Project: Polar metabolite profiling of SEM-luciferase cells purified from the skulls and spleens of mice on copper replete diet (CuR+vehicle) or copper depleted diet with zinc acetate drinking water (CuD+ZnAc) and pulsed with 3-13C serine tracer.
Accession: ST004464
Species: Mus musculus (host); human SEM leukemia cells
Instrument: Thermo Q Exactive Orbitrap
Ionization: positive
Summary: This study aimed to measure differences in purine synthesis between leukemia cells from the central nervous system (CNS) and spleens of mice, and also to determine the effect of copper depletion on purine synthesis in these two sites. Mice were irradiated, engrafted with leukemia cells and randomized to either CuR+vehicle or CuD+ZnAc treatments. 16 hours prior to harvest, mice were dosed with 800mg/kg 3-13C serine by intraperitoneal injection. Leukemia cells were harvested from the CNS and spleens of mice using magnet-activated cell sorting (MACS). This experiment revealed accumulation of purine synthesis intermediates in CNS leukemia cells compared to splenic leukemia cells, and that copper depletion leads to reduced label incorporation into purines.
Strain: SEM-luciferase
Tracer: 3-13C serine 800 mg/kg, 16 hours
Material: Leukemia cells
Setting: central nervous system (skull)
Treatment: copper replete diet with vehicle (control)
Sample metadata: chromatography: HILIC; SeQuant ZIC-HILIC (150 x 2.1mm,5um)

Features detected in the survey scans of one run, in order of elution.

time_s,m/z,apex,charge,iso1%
332,332.047,3.0e5,-,-
332,210.059,2.7e5,-,-
332,149.100,2.5e5,-,-
332,384.058,2.5e5,-,-
332,168.076,2.4e5,-,-
332,276.062,2.1e5,-,-
332,288.193,1.4e5,-,-
332,146.044,1.4e5,-,-
332,297.231,9.6e4,-,-
332,153.065,9.2e4,-,-
334,362.141,9.9e4,-,-
334,217.115,9.8e4,-,-
335,205.117,1.0e5,-,-
338,252.101,1.3e5,-,-
338,170.099,9.9e4,-,-
339,182.189,3.9e5,-,-
339,240.191,9.8e4,-,-
340,119.016,7.6e5,-,-
340,185.164,3.1e5,-,-
340,134.117,2.6e5,-,-
340,118.093,1.1e5,-,-
340,191.065,1.0e5,-,-
340,370.313,9.7e4,-,-
342,118.081,3.6e5,-,-
342,514.025,1.6e5,-,-
342,116.143,1.2e5,-,-
342,170.084,1.1e5,-,-
342,233.910,9.5e4,-,-
343,282.110,4.3e5,-,-
343,136.042,1.9e5,-,-
343,162.008,1.2e5,-,-
343,120.092,1.1e5,-,-
343,419.091,1.1e5,-,-
344,410.051,6.2e5,-,-
344,428.059,4.4e5,-,-
344,383.074,3.7e5,-,-
344,388.029,3.0e5,-,-
344,409.055,2.2e5,-,-
344,332.047,2.0e5,-,-
344,366.048,1.8e5,-,-
344,123.096,1.4e5,-,-
344,621.950,1.2e5,-,-
344,350.141,1.0e5,-,-
345,160.132,3.5e5,-,-
345,349.071,2.1e5,-,-
345,152.056,1.8e5,-,-
345,398.955,1.2e5,-,-
345,545.996,1.1e5,-,-
345,299.150,1.1e5,-,-
346,77.091,7.3e5,-,-
346,96.080,1.6e5,-,-
346,396.373,1.3e5,-,-
346,133.079,1.0e5,-,-
346,245.188,1.0e5,-,-
347,116.065,5.9e5,-,-
347,395.075,1.1e5,-,-
347,326.994,9.1e4,-,-
349,116.103,2.9e5,-,-
349,119.083,2.6e5,-,-
349,357.198,1.1e5,-,-
349,213.158,1.1e5,-,-
350,116.066,1.2e6,-,-
351,794.574,9.9e4,-,-
351,702.503,9.6e4,-,-
352,118.081,4.1e5,-,-
352,128.143,3.0e5,-,-
352,286.023,2.8e5,-,-
352,543.980,2.3e5,-,-
352,242.218,1.8e5,-,-
352,118.052,1.2e5,-,-
352,150.091,1.1e5,-,-
353,159.112,3.1e5,-,-
353,838.601,1.2e5,-,-
353,766.500,9.9e4,-,-
354,118.122,3.4e5,-,-
354,433.306,1.3e5,-,-
354,378.151,9.4e4,-,-
354,367.075,9.2e4,-,-
355,852.860,5.4e5,1,43
355,334.147,1.1e5,-,-
355,126.127,1.0e5,-,-
355,809.558,1.0e5,-,-
355,86.060,1.0e5,-,-
355,129.065,1.0e5,-,-
355,444.283,9.9e4,-,-
357,157.169,4.0e5,-,-
357,513.052,1.6e5,-,-
357,332.317,1.0e5,-,-
358,157.096,3.9e5,-,-
358,118.122,3.7e5,-,-
358,533.991,2.7e5,-,-
358,192.074,2.3e5,-,-
358,929.969,1.6e5,-,-
358,500.341,1.5e5,-,-
358,288.019,1.3e5,-,-
359,141.065,6.7e5,-,-
359,75.075,4.0e5,-,-
359,165.050,2.8e5,-,-
359,514.281,2.6e5,-,-
359,858.868,1.7e5,-,-
